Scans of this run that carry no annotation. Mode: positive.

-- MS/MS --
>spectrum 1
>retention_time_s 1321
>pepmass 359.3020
67.055;172
69.073;69
71.085;999
75.039;42
81.068;352
83.088;314
85.101;840
89.058;50
95.086;791
96.089;51
97.103;299
98.103;45
99.117;121
109.101;482
110.103;49
111.120;84
113.131;65
123.116;199
125.138;47
127.147;81
137.130;136
141.157;87
151.148;51
267.268;299
268.269;40
285.276;104
303.298;86
341.306;179

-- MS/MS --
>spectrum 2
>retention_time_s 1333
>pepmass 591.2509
259.209;132
313.275;114
333.235;54
591.254;999

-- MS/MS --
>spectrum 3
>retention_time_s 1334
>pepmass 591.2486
142.937;35
259.206;60
284.224;36
313.275;68
334.226;33
373.320;31
476.299;33
559.207;48
560.239;31
591.254;999

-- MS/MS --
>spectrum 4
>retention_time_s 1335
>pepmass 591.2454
259.206;999

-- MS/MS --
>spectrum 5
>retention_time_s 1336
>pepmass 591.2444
103.059;687
313.294;999
345.303;999
531.253;724
559.239;961

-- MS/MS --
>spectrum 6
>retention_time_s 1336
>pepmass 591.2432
313.272;999
474.279;619
487.186;734
531.254;619
531.300;771

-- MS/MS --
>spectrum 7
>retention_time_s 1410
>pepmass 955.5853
109.100;53
163.057;132
243.211;29
259.215;58
261.217;52
279.150;29
279.273;32
333.243;134
334.271;35
335.253;446
336.252;140
337.269;168
413.206;36
471.436;36
503.360;32
595.481;93
596.474;52
613.476;999
613.690;67
614.485;487
615.480;120
615.663;41
616.472;39

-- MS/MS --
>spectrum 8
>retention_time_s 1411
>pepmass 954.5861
91.039;39
145.047;62
163.065;112
178.168;48
243.251;43
259.199;85
259.255;61
261.225;49
262.236;38
262.287;66
263.243;40
333.243;118
335.258;616
336.261;214
337.277;185
338.282;71
340.303;43
353.262;66
370.322;48
489.330;44
503.372;48
544.378;41
591.906;46
595.473;169
596.469;83
613.477;999
614.495;471
615.493;111
616.474;51
954.584;91

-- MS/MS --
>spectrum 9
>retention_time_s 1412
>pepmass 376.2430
209.124;317
292.198;870
293.188;588
302.186;999
303.181;564

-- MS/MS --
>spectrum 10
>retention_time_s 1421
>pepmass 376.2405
209.136;402
292.197;438
293.189;305
302.187;999

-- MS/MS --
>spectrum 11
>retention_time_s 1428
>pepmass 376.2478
155.085;287
209.129;314
210.160;372
292.194;408
293.177;457
302.181;999
303.222;233

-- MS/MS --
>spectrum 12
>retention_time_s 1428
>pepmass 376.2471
125.077;445
209.126;999
219.152;452
292.196;664
293.184;725
294.186;390
302.185;821
302.230;602
369.284;349
374.219;527

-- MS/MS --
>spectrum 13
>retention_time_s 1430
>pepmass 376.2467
129.081;364
209.130;546
218.125;358
292.211;742
293.190;999
302.189;520
303.195;398
358.259;500
374.390;438

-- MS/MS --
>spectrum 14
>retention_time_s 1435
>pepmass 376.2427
135.123;290
142.092;313
209.127;420
292.203;999
293.199;763
302.188;509

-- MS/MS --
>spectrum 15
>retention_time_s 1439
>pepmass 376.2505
173.086;459
209.126;444
292.202;999
293.186;459
302.189;659
358.240;392

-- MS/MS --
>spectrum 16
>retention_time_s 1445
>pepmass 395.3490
81.069;129
93.071;63
95.085;86
105.070;64
107.084;63
133.101;88
147.112;68
149.130;49
159.117;51
161.132;60
171.082;51
186.148;49
209.139;57
298.286;51
376.253;999
377.256;764
378.267;182

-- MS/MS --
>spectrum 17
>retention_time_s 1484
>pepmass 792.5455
134.104;48
241.192;78
259.209;91
261.219;76
333.236;66
335.262;999
336.265;130
337.270;161
338.279;86
375.280;59
560.854;50
595.464;127
595.533;107
596.471;96
613.482;474
613.590;78
614.491;92

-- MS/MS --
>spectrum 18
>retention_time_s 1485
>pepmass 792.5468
81.074;59
173.132;59
242.217;48
243.215;56
259.198;195
261.223;101
263.234;54
333.252;174
334.259;73
335.254;999
336.257;270
336.306;118
337.271;202
595.480;128
596.486;116
613.479;527
613.624;56
614.485;173
615.476;54
615.731;48
734.952;51

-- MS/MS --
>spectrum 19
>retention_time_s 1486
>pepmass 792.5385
109.100;47
123.117;67
135.114;101
147.115;87
205.164;62
243.205;48
259.213;115
261.220;246
263.233;78
269.213;55
333.238;89
335.256;999
336.251;335
337.268;173
338.321;59
518.421;69
585.442;50
595.465;194
596.459;106
596.493;102
613.476;644
614.482;201
615.485;137

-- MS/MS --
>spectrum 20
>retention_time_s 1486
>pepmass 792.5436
121.099;43
136.068;43
163.152;39
165.180;57
175.147;41
241.199;47
259.198;72
260.208;51
261.219;283
263.245;44
275.229;38
317.271;38
333.244;100
335.258;999
336.260;231
337.275;160
338.271;80
353.268;41
531.452;41
595.482;140
596.488;73
613.480;510
614.482;222
615.508;52

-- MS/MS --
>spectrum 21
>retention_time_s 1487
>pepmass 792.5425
95.085;37
105.067;41
109.098;47
175.149;67
189.134;38
241.194;90
243.207;54
245.174;41
259.207;114
261.215;85
263.232;40
263.264;47
297.232;60
328.309;37
333.243;110
335.259;999
336.262;294
337.269;201
337.323;77
338.282;53
529.422;39
595.465;151
596.488;66
613.472;440
614.480;206
614.580;49
615.477;39

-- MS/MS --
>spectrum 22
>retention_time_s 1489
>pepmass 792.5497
79.066;44
91.052;42
95.092;54
159.113;46
173.138;62
189.156;41
259.202;105
261.218;135
333.241;68
335.260;999
336.267;192
337.300;134
338.277;46
355.307;45
465.426;55
503.421;51
504.409;49
518.397;47
595.466;211
596.465;82
613.479;411
614.483;194

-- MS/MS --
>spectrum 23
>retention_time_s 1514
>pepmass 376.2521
209.146;407
219.112;350
292.203;999
293.181;509
302.189;483
302.231;426
303.181;477

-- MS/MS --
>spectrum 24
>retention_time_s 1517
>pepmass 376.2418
209.128;268
292.245;592
293.191;705
302.183;999
358.256;260

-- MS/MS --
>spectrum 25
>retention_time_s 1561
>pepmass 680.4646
548.414;61
551.305;70
552.318;54
607.405;318
607.544;106
608.402;141
608.570;53
609.392;81
663.446;999
664.463;374
665.442;74

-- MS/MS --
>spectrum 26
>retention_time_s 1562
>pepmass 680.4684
495.260;55
551.317;78
607.397;305
607.677;53
608.391;145
609.392;50
663.446;999
663.745;69
664.450;490
665.427;151
678.520;58

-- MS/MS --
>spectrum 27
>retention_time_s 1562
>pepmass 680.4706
495.245;58
525.578;49
551.334;117
551.450;64
607.074;48
607.393;337
608.386;239
663.444;999
663.741;50
664.451;723
664.715;56
665.466;73
666.458;50

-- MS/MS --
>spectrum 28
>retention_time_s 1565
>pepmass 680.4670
342.950;29
551.327;110
552.349;41
552.416;38
607.388;373
608.396;185
609.377;50
635.718;28
663.451;999
663.612;94
663.684;50
664.450;440
665.461;101

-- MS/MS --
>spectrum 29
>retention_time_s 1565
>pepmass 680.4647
495.246;39
551.316;143
552.317;27
607.386;351
608.394;137
609.393;46
632.923;29
663.314;28
663.454;999
664.449;484
664.759;47
665.448;139
665.796;26

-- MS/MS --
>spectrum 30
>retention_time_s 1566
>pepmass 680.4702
363.178;25
503.676;27
551.325;88
552.333;26
607.383;418
608.393;171
609.378;36
609.442;33
663.445;999
664.453;498
665.443;103

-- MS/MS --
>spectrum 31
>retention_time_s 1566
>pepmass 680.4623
551.322;161
552.344;54
607.392;355
607.608;39
608.395;201
608.460;104
648.466;23
663.450;999
663.700;23
664.452;537
664.633;24
665.443;102
666.192;27
666.473;22

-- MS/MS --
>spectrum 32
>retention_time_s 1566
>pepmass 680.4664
495.259;22
534.201;24
551.328;80
552.322;34
607.385;377
608.401;130
608.483;31
609.460;25
610.772;23
638.015;26
663.448;999
664.456;499
665.457;97
665.724;23
666.435;43

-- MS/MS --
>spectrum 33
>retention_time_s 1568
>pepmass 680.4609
495.255;41
551.335;130
607.386;321
608.391;171
609.412;47
630.456;27
663.450;999
664.451;537
665.460;81

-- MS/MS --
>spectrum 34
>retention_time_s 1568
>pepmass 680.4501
495.269;35
551.354;79
552.325;30
607.381;307
608.384;198
609.381;29
648.542;34
663.445;999
663.682;37
664.454;509
664.727;40
665.447;72
665.514;67

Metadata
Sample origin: Eremophila eriocalyx
Instrument: micrOTOF-Q II
Preparation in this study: Leaf material extracted (weight normalised), 50% acetonitrile extract, LC-MS/MS on micrOTOF-Q II, used for feature-based molecular networking.
Study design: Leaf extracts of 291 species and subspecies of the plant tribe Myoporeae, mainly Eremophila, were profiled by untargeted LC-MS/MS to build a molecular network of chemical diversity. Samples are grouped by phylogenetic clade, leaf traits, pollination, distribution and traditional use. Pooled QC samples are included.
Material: leaf extract
Setting: eremean
Phylogenetic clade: h10
Title: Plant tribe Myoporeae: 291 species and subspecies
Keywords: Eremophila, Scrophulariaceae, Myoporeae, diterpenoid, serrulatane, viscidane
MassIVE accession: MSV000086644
